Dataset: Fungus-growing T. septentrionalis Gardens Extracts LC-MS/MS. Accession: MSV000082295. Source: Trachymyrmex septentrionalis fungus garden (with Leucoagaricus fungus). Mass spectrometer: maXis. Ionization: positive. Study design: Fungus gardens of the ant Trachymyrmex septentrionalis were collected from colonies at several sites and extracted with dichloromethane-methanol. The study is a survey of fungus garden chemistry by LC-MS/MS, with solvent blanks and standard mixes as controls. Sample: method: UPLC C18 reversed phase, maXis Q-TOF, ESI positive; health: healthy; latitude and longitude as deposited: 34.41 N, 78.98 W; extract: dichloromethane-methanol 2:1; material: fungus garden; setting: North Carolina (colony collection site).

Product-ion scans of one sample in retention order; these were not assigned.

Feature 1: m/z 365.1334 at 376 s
pk 105.0276 663
pk 114.0891 382
pk 141.0988 547
pk 159.1102 578
pk 175.1115 609
pk 188.0839 453
pk 199.9654 655
pk 239.1936 586
pk 243.1083 632
pk 245.1036 1030
pk 257.2292 562
pk 335.1792 702
pk 335.2140 390
pk 360.8581 297
pk 363.1859 828
pk 365.1321 9999

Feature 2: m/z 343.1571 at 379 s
pk 95.0778 1693
pk 105.0275 9999
pk 105.0554 660
pk 106.0294 1276
pk 106.0676 607
pk 115.0045 304
pk 134.9414 752
pk 135.0295 311
pk 141.0779 759
pk 153.1240 585
pk 159.1055 532
pk 163.0331 668
pk 163.0709 7875
pk 164.0819 1329
pk 165.0770 797
pk 171.1144 592
pk 173.1202 668
pk 176.0938 281
pk 179.0822 706
pk 188.1543 516
pk 204.7888 417
pk 204.9894 501
pk 211.0800 585
pk 223.1456 676
pk 225.0844 850
pk 237.1039 410
pk 239.2104 243
pk 253.1433 539
pk 283.1691 387
pk 299.1431 471
pk 308.2348 319
pk 313.2010 478
pk 321.1724 380
pk 336.9268 380

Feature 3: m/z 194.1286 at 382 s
pk 107.0334 1258
pk 107.0510 2058
pk 109.9256 1344
pk 110.9778 1224
pk 123.0468 680
pk 123.0819 1599
pk 131.0478 2551
pk 135.0443 2907
pk 135.0849 1190
pk 136.0753 1632
pk 137.0611 2075
pk 141.0686 1122
pk 145.0708 1666
pk 150.0720 2364
pk 151.0747 3383
pk 151.1137 1769
pk 152.0564 442
pk 152.0786 2907
pk 160.0884 1428
pk 164.0832 2602
pk 179.0771 1105
pk 179.1041 9999
pk 180.1082 2585
pk 185.0160 918

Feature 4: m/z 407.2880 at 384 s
pk 149.1363 1208
pk 151.0474 1852
pk 152.0269 1521
pk 154.9385 1598
pk 156.0913 1676
pk 161.0924 2184
pk 169.0557 1969
pk 173.1328 2925
pk 229.2001 1617
pk 232.1067 916
pk 252.1381 1267
pk 297.2554 916
pk 332.2087 1832
pk 361.1602 1111
pk 390.2710 1598
pk 407.2864 9999

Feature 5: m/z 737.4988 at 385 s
pk 184.0688 1251
pk 210.1371 743
pk 222.9071 752
pk 238.1782 593
pk 239.1717 705
pk 259.0804 752
pk 281.1289 724
pk 297.1439 602
pk 326.2652 705
pk 345.1720 893
pk 351.1105 602
pk 371.1976 790
pk 374.2671 630
pk 375.1370 1044
pk 381.2274 640
pk 402.1220 668
pk 407.2211 828
pk 410.3436 574
pk 460.9133 781
pk 478.2952 809
pk 484.9875 677
pk 487.2956 612
pk 517.7945 649
pk 551.3325 602
pk 590.1802 659
pk 608.7761 1176
pk 610.2004 715
pk 631.8018 630
pk 634.7348 649
pk 675.2554 828
pk 695.9774 565
pk 709.2786 649
pk 717.4016 612
pk 734.4764 715
pk 735.3781 1223
pk 737.5027 9999

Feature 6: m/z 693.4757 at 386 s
pk 107.0903 1109
pk 123.1128 1443
pk 143.0822 775
pk 151.1475 1022
pk 156.0402 785
pk 167.1102 872
pk 173.1347 807
pk 175.2133 796
pk 189.0851 689
pk 196.1167 1087
pk 197.0501 678
pk 221.9220 721
pk 225.2294 1001
pk 229.1247 796
pk 231.0245 807
pk 244.0919 678
pk 251.9617 775
pk 280.2622 861
pk 325.1718 678
pk 408.2286 1184
pk 411.1577 764
pk 412.1670 1130
pk 453.2371 882
pk 463.3183 840
pk 486.2277 807
pk 519.9995 785
pk 534.3483 872
pk 579.3433 1991
pk 596.1907 667
pk 632.3848 710
pk 633.0087 732
pk 635.3797 818
pk 655.4352 1184
pk 691.3034 721
pk 691.4073 872
pk 693.4775 9999

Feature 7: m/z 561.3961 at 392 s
pk 141.0157 1363
pk 143.0100 1426
pk 155.1428 1411
pk 169.1198 1238
pk 181.0133 1160
pk 185.1169 1457
pk 186.1035 846
pk 187.1119 1019
pk 196.0884 831
pk 209.1193 1817
pk 215.1750 799
pk 217.1529 1175
pk 229.1175 1301
pk 263.9988 1034
pk 268.2072 1317
pk 303.1386 1175
pk 309.1394 846
pk 315.1890 972
pk 321.0083 1348
pk 384.1362 1128
pk 409.2652 956
pk 413.1927 799
pk 455.0850 1050
pk 457.2531 925
pk 461.2583 1113
pk 467.8402 956
pk 475.2254 1442
pk 499.3336 909
pk 508.3643 862
pk 509.2246 878
pk 510.3941 878
pk 541.4026 862
pk 556.2657 893
pk 558.3564 1160
pk 559.2935 893
pk 561.3996 9999

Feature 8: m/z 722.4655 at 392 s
pk 135.1045 1633
pk 147.0821 1359
pk 148.0825 1214
pk 159.0275 1041
pk 184.0731 9999
pk 185.0806 1069
pk 207.2088 1113
pk 209.1306 1228
pk 218.1443 1835
pk 235.1160 1127
pk 253.9010 1633
pk 258.1104 1156
pk 263.2110 1156
pk 279.1640 1763
pk 286.1880 1185
pk 289.1471 1243
pk 299.2632 1171
pk 327.2830 1648
pk 369.1308 1344
pk 417.2317 1243
pk 426.3316 1633
pk 441.2473 1373
pk 449.1346 1185
pk 450.7415 1098
pk 451.2499 1084
pk 464.2231 1084
pk 479.3596 1257
pk 520.3370 1546
pk 535.3553 1286
pk 551.5125 1431
pk 592.3723 1156
pk 607.4365 1286
pk 652.1766 1084
pk 667.4105 1098
pk 699.3345 1041
pk 719.4673 1329

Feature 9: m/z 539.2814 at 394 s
pk 105.0671 924
pk 147.0789 1007
pk 151.1133 1200
pk 158.1022 1103
pk 159.1211 1034
pk 165.0897 6303
pk 165.1227 1338
pk 184.0713 1531
pk 225.1097 9999
pk 230.1148 717
pk 243.1185 1131
pk 259.0768 1131
pk 280.1458 1324
pk 285.1168 1283
pk 287.1440 1697
pk 307.1198 1020
pk 367.1324 2345
pk 381.2876 1614
pk 396.2725 1103
pk 399.1837 717
pk 440.9893 690
pk 448.1989 759
pk 451.3531 717
pk 463.2757 869
pk 465.3354 1572
pk 475.2731 882
pk 479.2845 690
pk 481.2668 993
pk 489.2847 924
pk 495.3520 4191
pk 496.3510 4028
pk 497.4041 869
pk 498.3569 786
pk 510.3410 690
pk 537.4192 1186
pk 539.2831 3889

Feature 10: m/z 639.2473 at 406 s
pk 271.1633 929
pk 285.1933 905
pk 374.7138 961
pk 426.1484 1009
pk 461.2217 873
pk 465.1878 2749
pk 479.2107 1186
pk 480.2204 3332
pk 491.2681 1531
pk 496.3335 1106
pk 502.6817 994
pk 506.2050 1081
pk 508.2340 1659
pk 515.1958 1066
pk 517.2484 937
pk 518.2227 1346
pk 519.1821 1162
pk 535.2302 6064
pk 536.2431 1835
pk 544.5151 922
pk 551.2249 1603
pk 552.2361 7402
pk 561.2130 2243
pk 579.2241 4670
pk 580.2303 3767
pk 581.2424 1691
pk 582.2482 922
pk 593.2300 1907
pk 602.0038 986
pk 605.2443 929
pk 607.2577 1025
pk 608.2504 1610
pk 611.2658 978
pk 621.2260 3454
pk 622.2393 1603
pk 639.2384 9999

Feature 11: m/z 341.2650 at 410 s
pk 147.1151 1599
pk 164.0113 1522
pk 191.1461 1490
pk 256.2674 901
pk 257.2746 1133
pk 262.2142 1537
pk 321.2456 1444
pk 341.2671 9999

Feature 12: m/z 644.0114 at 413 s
pk 95.9145 767
pk 105.0685 1310
pk 119.0881 902
pk 122.1077 1038
pk 127.0769 803
pk 149.1319 890
pk 159.1243 1050
pk 169.0985 828
pk 182.0331 803
pk 185.0945 1149
pk 186.8046 742
pk 187.0432 1174
pk 187.1485 890
pk 191.1752 989
pk 285.1813 927
pk 323.1417 1149
pk 355.2683 840
pk 357.2012 742
pk 372.2710 1063
pk 376.2399 2658
pk 377.2360 1026
pk 429.2455 1396
pk 447.3112 1050
pk 484.3879 828
pk 523.2405 1731
pk 526.7081 1113
pk 533.2130 754
pk 540.0052 754
pk 569.2141 1174
pk 592.2247 1224
pk 597.2138 865
pk 618.2308 939
pk 625.3744 1100
pk 641.3784 9999
pk 641.4978 890
pk 642.3895 4660

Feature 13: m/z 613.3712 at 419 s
pk 109.1043 1750
pk 112.1192 1633
pk 131.0698 1448
pk 147.1175 1616
pk 175.1099 1346
pk 180.1310 1212
pk 185.0358 1346
pk 195.1154 1835
pk 202.0440 1431
pk 202.1586 1262
pk 203.1606 1750
pk 204.1133 1700
pk 215.1427 1313
pk 215.1651 1195
pk 216.1668 1346
pk 259.0147 1532
pk 259.2202 1246
pk 260.1606 1161
pk 277.2082 1482
pk 280.9763 1094
pk 305.2513 1330
pk 323.1838 1465
pk 446.9722 1161
pk 447.2016 2812
pk 475.2066 1398
pk 487.3139 1413
pk 489.2372 1330
pk 531.3500 1296
pk 570.2994 1515
pk 579.2250 1633
pk 580.2248 1448
pk 610.2790 1111
pk 610.4111 1817
pk 611.2464 1599
pk 611.3938 1448
pk 613.3655 9999

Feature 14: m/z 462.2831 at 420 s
pk 121.1055 1588
pk 124.1269 1719
pk 143.0879 1898
pk 147.1148 1407
pk 148.0475 1162
pk 152.1410 1211
pk 157.1056 1571
pk 159.1135 2176
pk 181.0897 1326
pk 181.1218 1064
pk 187.1453 1178
pk 188.1181 2062
pk 190.1161 1588
pk 199.1105 949
pk 208.1346 982
pk 209.1189 3354
pk 213.1632 1064
pk 226.1369 1374
pk 237.1616 1015
pk 261.2194 1670
pk 267.1402 1260
pk 283.1195 1391
pk 285.1401 1391
pk 290.1451 1865
pk 301.2068 1146
pk 327.0870 1211
pk 347.2516 1670
pk 353.2781 1178
pk 385.2283 998
pk 385.2669 1374
pk 400.2452 933
pk 402.2574 4060
pk 404.2648 1097
pk 413.3520 1080
pk 442.3319 1244
pk 462.2784 9999

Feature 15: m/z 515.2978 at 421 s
pk 95.0902 914
pk 107.0850 447
pk 109.0625 460
pk 119.0866 447
pk 121.0793 519
pk 137.0934 558
pk 143.0849 447
pk 161.1325 674
pk 187.0353 1582
pk 193.1025 545
pk 193.1187 810
pk 203.1784 493
pk 216.0238 480
pk 241.1441 558
pk 247.1584 921
pk 260.1010 635
pk 273.1863 467
pk 297.1834 778
pk 306.1083 668
pk 333.1016 480
pk 343.1781 525
pk 347.2641 512
pk 351.2472 5122
pk 352.2449 687
pk 353.2668 460
pk 359.0251 447
pk 454.3528 454
pk 456.2740 506
pk 476.8285 525
pk 477.3348 9999
pk 478.3463 1719
pk 481.3249 473
pk 497.3801 519
pk 513.3587 785
pk 513.4155 480
pk 515.3027 3398

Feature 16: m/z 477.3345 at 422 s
pk 149.1247 2417
pk 188.9236 604
pk 191.1803 624
pk 193.1497 564
pk 211.1099 654
pk 230.1262 755
pk 248.0737 604
pk 249.0687 947
pk 259.1699 584
pk 262.1711 674
pk 265.1145 634
pk 273.1858 876
pk 294.1109 1319
pk 301.1058 544
pk 305.1003 413
pk 307.1157 1007
pk 327.2381 806
pk 337.2717 544
pk 339.2418 906
pk 382.2873 976
pk 391.2408 806
pk 395.3261 483
pk 401.2316 665
pk 406.3324 806
pk 415.2860 584
pk 415.3406 705
pk 421.3116 584
pk 433.3318 423
pk 444.4124 433
pk 475.3153 574
pk 475.3887 644
pk 477.3297 9999

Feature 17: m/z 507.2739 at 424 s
pk 111.0778 1304
pk 171.0850 1561
pk 173.1305 1332
pk 179.1765 516
pk 184.0695 931
pk 185.1413 1518
pk 189.0412 1304
pk 191.1730 1246
pk 194.0898 1031
pk 199.1523 1719
pk 211.1098 1289
pk 267.1879 1031
pk 281.1589 817
pk 285.1480 516
pk 312.7411 1289
pk 334.8570 1548
pk 335.2339 1046
pk 342.2075 1017
pk 343.1599 1404
pk 359.1813 931
pk 361.2512 817
pk 393.2328 845
pk 399.3615 759
pk 413.3003 1476
pk 422.1875 845
pk 441.0445 1304
pk 442.3456 745
pk 463.2841 831
pk 470.3497 1103
pk 477.3376 1031
pk 491.3182 1289
pk 497.9451 659
pk 505.2140 989
pk 505.2673 630
pk 505.3916 802
pk 507.2705 9999

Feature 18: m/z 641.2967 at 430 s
pk 115.0875 1145
pk 179.0795 1112
pk 192.0704 883
pk 201.1493 927
pk 226.1236 883
pk 271.1340 1080
pk 329.2061 1058
pk 355.2477 970
pk 362.1998 948
pk 435.2140 894
pk 436.2069 905
pk 480.2271 1701
pk 493.2172 1254
pk 496.4288 883
pk 500.1212 1003
pk 524.2493 1058
pk 537.2874 916
pk 552.2281 1341
pk 554.2697 981
pk 555.3388 970
pk 555.3771 894
pk 563.2228 1003
pk 567.2289 2409
pk 571.7069 1134
pk 580.2390 1199
pk 581.2682 2170
pk 582.2563 927
pk 591.2356 2671
pk 594.2533 1821
pk 595.2487 1091
pk 607.2538 1570
pk 609.2715 2334
pk 610.2628 2159
pk 638.4004 1025
pk 639.2563 1952
pk 641.2931 9999

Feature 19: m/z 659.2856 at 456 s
pk 123.0843 1826
pk 137.0648 1791
pk 149.0852 1755
pk 163.0344 1737
pk 170.1703 1525
pk 199.1449 1348
pk 201.1659 1454
pk 208.2082 1241
pk 212.0959 1188
pk 246.1173 1152
pk 249.1604 1489
pk 261.1320 1614
pk 275.0854 2021
pk 295.1168 1543
pk 337.1433 1223
pk 387.2352 1454
pk 415.3054 1365
pk 493.3250 1117
pk 509.3476 1543
pk 523.2563 1720
pk 525.2390 1861
pk 529.2292 1170
pk 540.2316 1489
pk 551.2665 1277
pk 552.2570 1755
pk 557.2471 2198
pk 570.2183 1489
pk 573.2480 2146
pk 602.2020 1614
pk 606.2655 2038
pk 629.2373 1560
pk 630.2643 1755
pk 631.2697 1135
pk 656.4204 1223
pk 657.4362 1578
pk 659.2933 9999

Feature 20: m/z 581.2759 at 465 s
pk 115.8484 615
pk 133.1015 464
pk 223.1305 375
pk 250.1470 394
pk 267.1278 371
pk 269.0255 380
pk 275.2736 418
pk 276.1232 371
pk 347.1928 413
pk 385.2319 488
pk 387.1964 450
pk 421.2394 577
pk 445.3485 394
pk 449.2345 981
pk 450.2320 422
pk 463.2045 375
pk 476.2171 1267
pk 477.2185 648
pk 486.2661 399
pk 491.2545 375
pk 493.2549 432
pk 505.2280 516
pk 519.3129 460
pk 521.2494 972
pk 521.3874 666
pk 522.2582 704
pk 523.2263 610
pk 537.2852 488
pk 549.2461 9999
pk 550.2482 4392
pk 551.2651 1586
pk 552.2694 450
pk 553.2870 1351
pk 578.3303 493
pk 579.2397 464
pk 581.2726 8495

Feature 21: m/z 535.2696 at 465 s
pk 207.0346 63
pk 223.0588 108
pk 239.1427 52
pk 285.0110 145
pk 299.0592 79
pk 299.3019 68
pk 355.0665 91
pk 387.3413 61
pk 419.1784 90
pk 419.2368 63
pk 433.2040 139
pk 434.2015 138
pk 434.2469 338
pk 435.2550 679
pk 435.3014 72
pk 436.2639 131
pk 447.2144 322
pk 448.2172 194
pk 449.2318 133
pk 461.2363 80
pk 462.2327 98
pk 462.2792 83
pk 463.2857 61
pk 464.2742 70
pk 492.2653 59
pk 506.2323 155
pk 507.2044 84
pk 507.2723 1034
pk 508.2739 433
pk 509.2717 61
pk 517.2582 203
pk 520.2366 51
pk 521.2471 58
pk 533.2628 248
pk 535.2676 9999

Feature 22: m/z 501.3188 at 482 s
pk 109.0896 225
pk 135.1271 166
pk 137.0934 109
pk 139.0099 159
pk 144.0724 480
pk 146.1116 374
pk 177.0513 172
pk 188.1539 311
pk 191.1825 255
pk 204.1719 242
pk 205.0993 278
pk 217.1049 175
pk 227.1454 308
pk 229.1938 146
pk 250.1964 218
pk 259.0430 152
pk 293.8410 162
pk 334.2458 169
pk 392.1901 318
pk 398.7816 248
pk 434.3396 172
pk 462.3247 106
pk 469.3419 265
pk 481.3595 149
pk 484.3088 202
pk 497.5556 123
pk 498.1991 126
pk 499.3680 235
pk 499.4335 199
pk 501.3195 9999

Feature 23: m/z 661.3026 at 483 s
pk 136.0642 912
pk 137.0428 912
pk 145.0982 1172
pk 182.0176 1339
pk 199.1453 1274
pk 245.0189 875
pk 264.1827 856
pk 300.8770 893
pk 313.2833 967
pk 371.2314 1609
pk 389.2606 1005
pk 429.2885 837
pk 447.3010 2027
pk 459.2159 2949
pk 473.2340 6445
pk 474.2444 967
pk 487.2542 1991
pk 488.2464 1711
pk 488.2950 1088
pk 505.3317 1749
pk 506.3303 1163
pk 515.2469 3413
pk 516.2457 1144
pk 519.2513 1060
pk 548.2710 1228
pk 552.3381 1060
pk 563.3750 1042
pk 575.1854 846
pk 575.2692 9999
pk 576.2745 1349
pk 577.2651 921
pk 600.4142 1153
pk 601.2781 1878
pk 609.2800 856
pk 658.4390 1116
pk 661.3046 4882

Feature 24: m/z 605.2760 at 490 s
pk 111.0825 162
pk 135.1160 237
pk 145.0321 115
pk 161.1310 116
pk 177.0537 502
pk 180.0683 108
pk 215.1834 104
pk 241.0930 108
pk 255.2111 105
pk 265.1038 110
pk 266.0671 108
pk 348.2617 105
pk 369.0889 112
pk 375.1073 116
pk 409.3496 128
pk 425.3939 140
pk 473.1474 119
pk 485.2394 104
pk 487.2472 492
pk 488.2426 190
pk 501.2268 112
pk 517.2632 234
pk 518.2275 128
pk 523.8611 107
pk 532.2567 155
pk 545.2490 875
pk 546.2607 781
pk 546.3416 184
pk 546.3859 244
pk 547.2700 287
pk 559.4692 105
pk 573.2480 104
pk 574.2394 136
pk 584.4674 171
pk 590.2775 121
pk 605.2748 9999

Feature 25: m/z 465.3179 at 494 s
pk 117.0659 874
pk 119.0852 765
pk 141.0548 929
pk 161.1003 888
pk 163.1156 1229
pk 175.1065 984
pk 179.0684 1093
pk 185.0680 956
pk 195.0664 1516
pk 201.1639 369
pk 222.2250 1161
pk 243.1673 956
pk 277.1085 915
pk 281.1693 1311
pk 299.1600 929
pk 301.2143 929
pk 310.1026 806
pk 319.2579 1461
pk 333.1385 1134
pk 351.1854 1106
pk 353.1898 3906
pk 373.3547 779
pk 405.2854 779
pk 408.2508 765
pk 408.3318 1025
pk 409.3560 1271
pk 417.3703 901
pk 429.3640 751
pk 439.8413 587
pk 463.3138 1639
pk 463.3819 1147
pk 465.3182 9999

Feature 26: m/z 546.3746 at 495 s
pk 111.1140 627
pk 120.1022 588
pk 121.0647 695
pk 123.0775 713
pk 133.1043 810
pk 151.0744 665
pk 157.1065 685
pk 166.0580 1061
pk 167.0644 762
pk 183.0671 1543
pk 223.0910 1041
pk 235.2032 800
pk 238.1060 598
pk 239.1107 685
pk 245.1307 897
pk 247.2074 800
pk 260.2408 675
pk 269.2262 550
pk 288.1185 685
pk 297.1325 810
pk 305.2037 733
pk 325.0946 800
pk 329.3181 511
pk 375.2270 511
pk 383.3328 521
pk 395.0769 559
pk 432.2415 945
pk 434.2176 1080
pk 434.2526 1765
pk 435.2615 1128
pk 439.3257 685
pk 486.3448 511
pk 526.3975 588
pk 544.3643 2381
pk 544.5234 752
pk 546.3794 9999

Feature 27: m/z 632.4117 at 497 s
pk 125.0599 1401
pk 127.1143 1821
pk 151.1145 1199
pk 163.1490 1517
pk 184.0757 1416
pk 194.1273 1633
pk 220.1499 1228
pk 225.0515 1893
pk 226.1066 1228
pk 232.1367 2023
pk 233.1497 1185
pk 235.1269 1344
pk 237.1453 1575
pk 239.1833 1359
pk 248.1247 4653
pk 248.1774 1748
pk 259.1869 1272
pk 266.1374 4465
pk 282.0972 1401
pk 284.1428 2413
pk 285.1486 1387
pk 293.1714 9999
pk 308.1430 2573
pk 311.2022 1329
pk 319.1867 1401
pk 319.2204 1228
pk 356.0713 1864
pk 391.2999 1228
pk 478.3462 1460
pk 491.3341 1243
pk 492.3347 1561
pk 504.2414 2384
pk 514.2681 1401
pk 629.4427 1257
pk 630.4108 2023
pk 632.4116 6703

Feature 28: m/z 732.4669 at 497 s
pk 97.0632 431
pk 140.0698 457
pk 151.1116 513
pk 179.1418 1237
pk 184.0691 840
pk 213.1649 504
pk 241.1990 444
pk 260.1642 2246
pk 261.1535 427
pk 261.2296 427
pk 269.1343 478
pk 277.2136 595
pk 288.1609 465
pk 302.1250 440
pk 306.1680 2405
pk 307.1681 875
pk 313.2649 491
pk 322.2852 448
pk 324.1852 517
pk 391.2158 638
pk 425.0777 461
pk 477.3292 431
pk 542.4105 431
pk 573.4870 4521
pk 574.4865 1224
pk 589.4964 2018
pk 590.4847 435
pk 591.4710 483
pk 591.5291 470
pk 671.4644 539
pk 672.4457 2219
pk 673.4530 694
pk 715.5271 491
pk 729.4597 448
pk 730.4465 534
pk 732.4648 9999

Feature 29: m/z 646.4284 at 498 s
pk 149.1106 272
pk 201.1328 253
pk 204.1365 288
pk 205.0869 601
pk 207.1312 313
pk 216.0972 816
pk 216.1246 231
pk 216.1432 364
pk 234.1491 2079
pk 235.1338 601
pk 236.1530 411
pk 241.1106 454
pk 257.1910 242
pk 262.1417 914
pk 263.1490 443
pk 274.1431 389
pk 280.1540 1355
pk 299.2032 291
pk 302.1455 321
pk 315.1875 264
pk 362.1585 851
pk 363.1548 375
pk 395.2405 269
pk 414.2645 239
pk 432.3652 245
pk 450.7636 245
pk 472.2747 258
pk 474.2789 1205
pk 475.2751 291
pk 509.3516 247
pk 534.3071 1346
pk 579.2172 283
pk 586.0923 272
pk 586.4078 1091
pk 587.4167 495
pk 646.4282 9999

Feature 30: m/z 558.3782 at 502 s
pk 109.1014 1883
pk 115.0426 1495
pk 128.0620 1719
pk 133.0987 1793
pk 135.0792 1479
pk 147.1161 1360
pk 151.1112 2391
pk 163.1093 4318
pk 164.1499 1435
pk 169.0937 1733
pk 175.1139 1450
pk 181.1251 2092
pk 190.1225 4350
pk 191.0763 1420
pk 197.0846 2451
pk 206.1175 1330
pk 229.1343 1479
pk 234.1137 2614
pk 236.1305 8070
pk 252.1241 3125
pk 254.1370 5141
pk 276.1447 2077
pk 303.1621 1883
pk 305.1726 2871
pk 334.1252 5693
pk 336.1431 1539
pk 342.2419 1390
pk 386.2402 1599
pk 388.2458 8446
pk 446.2639 6786
pk 448.2680 9999
pk 449.2677 2496
pk 500.3686 9418
pk 501.3743 1929
pk 540.4691 1316
pk 558.3734 9833

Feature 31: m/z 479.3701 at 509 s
pk 107.0875 4891
pk 121.0634 4240
pk 143.0814 4021
pk 145.1012 4184
pk 147.1103 3533
pk 153.0701 3585
pk 171.1104 3804
pk 186.1372 4240
pk 189.0921 4076
pk 190.0998 3585
pk 206.0149 4076
pk 208.1348 2282
pk 209.0698 1848
pk 218.1236 1739
pk 245.1278 1848
pk 252.1164 4564
pk 273.2519 3261
pk 299.1893 4240
pk 301.2870 4891
pk 310.1280 2717
pk 337.2932 3477
pk 349.1573 2826
pk 371.3251 4021
pk 419.3545 9999
pk 429.0531 1739
pk 459.3273 2826
pk 461.3325 1739

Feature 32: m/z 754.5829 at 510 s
pk 96.0452 395
pk 121.1048 518
pk 135.1126 463
pk 145.1032 677
pk 147.1171 609
pk 151.1480 493
pk 159.1151 800
pk 163.1111 431
pk 184.0736 9999
pk 185.0775 418
pk 191.1867 376
pk 193.1952 898
pk 203.1453 373
pk 204.1842 363
pk 233.2252 386
pk 245.2208 978
pk 257.2255 2430
pk 258.2298 1121
pk 262.2535 476
pk 273.2290 486
pk 274.2518 3869
pk 275.2357 4050
pk 276.2344 402
pk 292.2588 1141
pk 293.2701 599
pk 300.2897 1549
pk 414.2687 412
pk 556.5003 975
pk 557.5127 638
pk 558.5181 606
pk 574.5197 852
pk 575.5046 373
pk 575.5442 389
pk 649.4664 418
pk 736.5770 454
pk 752.4623 596

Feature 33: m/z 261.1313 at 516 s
pk 177.0789 1150
pk 184.1009 1474
pk 190.1229 1033
pk 192.0820 811
pk 261.1312 9999

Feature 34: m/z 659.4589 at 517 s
pk 135.1133 409
pk 161.1128 432
pk 196.1053 482
pk 209.0751 468
pk 223.1450 1455
pk 237.0591 432
pk 275.1362 509
pk 293.1509 478
pk 300.1683 486
pk 306.1352 418
pk 306.2046 450
pk 313.2727 505
pk 333.1459 1019
pk 334.1218 918
pk 336.1987 459
pk 353.2040 609
pk 356.2982 473
pk 357.3206 418
pk 381.2784 909
pk 417.2766 891
pk 418.2453 418
pk 437.2333 514
pk 443.3494 428
pk 444.3425 568
pk 445.2578 800
pk 447.2532 632
pk 465.3300 1555
pk 547.3374 991
pk 577.4641 1064
pk 596.4005 409
pk 599.4391 2169
pk 600.4495 987
pk 631.4250 405
pk 656.4333 605
pk 657.4449 1755
pk 659.4561 9999

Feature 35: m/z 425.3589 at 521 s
pk 95.0632 317
pk 110.0570 388
pk 111.0798 388
pk 120.0851 572
pk 121.1002 643
pk 129.0680 272
pk 145.0999 487
pk 161.0949 398
pk 161.1342 250
pk 162.0976 290
pk 162.1357 299
pk 163.1462 563
pk 173.1375 429
pk 175.1489 259
pk 184.1215 335
pk 197.1324 572
pk 198.1055 290
pk 203.1797 581
pk 211.1532 549
pk 217.1623 388
pk 229.1372 326
pk 240.1758 304
pk 245.2290 335
pk 258.0800 304
pk 266.1662 308
pk 270.2385 308
pk 281.1462 388
pk 281.2247 246
pk 283.2394 232
pk 283.2821 330
pk 310.3465 281
pk 325.2932 295
pk 359.2674 326
pk 376.2770 268
pk 383.3717 348
pk 425.3593 9999

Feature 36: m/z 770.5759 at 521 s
pk 123.1204 209
pk 125.0997 223
pk 143.0865 391
pk 163.1493 243
pk 181.1578 576
pk 184.0733 9999
pk 184.1770 239
pk 185.0771 815
pk 186.0743 365
pk 195.0029 281
pk 243.2077 409
pk 260.2397 249
pk 261.2216 435
pk 273.2205 785
pk 278.2511 1583
pk 279.2510 427
pk 290.2016 241
pk 290.2482 4585
pk 291.2311 712
pk 291.2577 489
pk 292.2614 387
pk 300.2920 841
pk 301.2920 243
pk 308.2569 1485
pk 376.3266 676
pk 379.2161 305
pk 392.3535 498
pk 505.3679 211
pk 560.5044 285
pk 572.5065 1114
pk 574.5168 353
pk 590.5116 1656
pk 591.5164 349
pk 597.4733 353
pk 663.5048 269
pk 767.5468 283

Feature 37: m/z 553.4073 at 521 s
pk 109.0676 713
pk 109.0980 621
pk 111.1116 346
pk 150.1361 285
pk 175.1470 402
pk 178.0909 412
pk 208.1315 270
pk 209.1160 972
pk 210.1466 458
pk 219.0983 453
pk 225.1861 382
pk 232.1028 290
pk 241.1452 468
pk 243.1567 601
pk 263.2546 433
pk 269.1361 499
pk 297.1641 1492
pk 297.2061 392
pk 313.2817 519
pk 339.1101 468
pk 353.2061 494
pk 353.2745 275
pk 355.0638 463
pk 383.2283 275
pk 427.3412 270
pk 437.2377 326
pk 443.3646 336
pk 482.1605 280
pk 495.2510 341
pk 496.3296 362
pk 500.4069 377
pk 501.4112 295
pk 521.3549 336
pk 550.3788 280
pk 550.6069 336
pk 553.4110 9999

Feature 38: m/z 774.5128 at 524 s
pk 105.0609 396
pk 115.0778 364
pk 126.0063 331
pk 139.1073 322
pk 157.1016 325
pk 159.0812 331
pk 184.0741 9999
pk 185.0811 544
pk 195.0019 660
pk 222.0135 328
pk 253.0853 335
pk 265.2275 348
pk 278.2440 344
pk 288.1103 325
pk 288.1545 451
pk 295.1171 663
pk 306.1672 406
pk 316.1584 657
pk 332.1476 422
pk 334.1691 2610
pk 335.1699 653
pk 351.1895 344
pk 352.1710 396
pk 481.4009 322
pk 482.3140 380
pk 575.5019 544
pk 576.4958 544
pk 589.5298 357
pk 601.5445 386
pk 602.3685 759
pk 602.5191 669
pk 714.4992 1216
pk 715.4953 824
pk 771.5438 444
pk 772.5082 1110
pk 774.5164 7719

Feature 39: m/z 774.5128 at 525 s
pk 100.0837 559
pk 105.0739 493
pk 137.1040 410
pk 163.1399 389
pk 175.1968 369
pk 184.0742 9999
pk 185.0818 1272
pk 242.1256 394
pk 255.1385 410
pk 255.1550 406
pk 261.1451 394
pk 261.2233 414
pk 270.1472 588
pk 288.1590 700
pk 291.2256 381
pk 304.1589 443
pk 316.1494 373
pk 322.2036 414
pk 334.1627 1744
pk 428.2684 534
pk 447.2935 1073
pk 462.9331 381
pk 471.2862 439
pk 498.3448 456
pk 505.3245 431
pk 563.3695 518
pk 602.3875 427
pk 647.3688 385
pk 654.4738 452
pk 662.3852 1040
pk 713.4929 592
pk 714.4944 2021
pk 715.4929 700
pk 772.5108 770
pk 772.6072 526
pk 774.5117 9438

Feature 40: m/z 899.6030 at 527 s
pk 119.0841 266
pk 150.0930 253
pk 153.0890 365
pk 153.1650 349
pk 162.1040 263
pk 184.0816 365
pk 201.0776 260
pk 219.1746 9208
pk 220.1746 1684
pk 227.1761 247
pk 229.1591 269
pk 251.1626 250
pk 276.2344 263
pk 295.2017 300
pk 314.1652 260
pk 391.1366 250
pk 400.3531 454
pk 449.3560 399
pk 469.9432 297
pk 479.3517 303
pk 480.8158 355
pk 503.2878 263
pk 538.2777 275
pk 541.1823 504
pk 565.2577 321
pk 565.3355 256
pk 584.3612 281
pk 592.4086 303
pk 606.2386 250
pk 624.2772 253
pk 625.2749 1168
pk 626.2722 318
pk 682.4525 294
pk 856.4135 287
pk 885.5637 442
pk 899.6096 9999
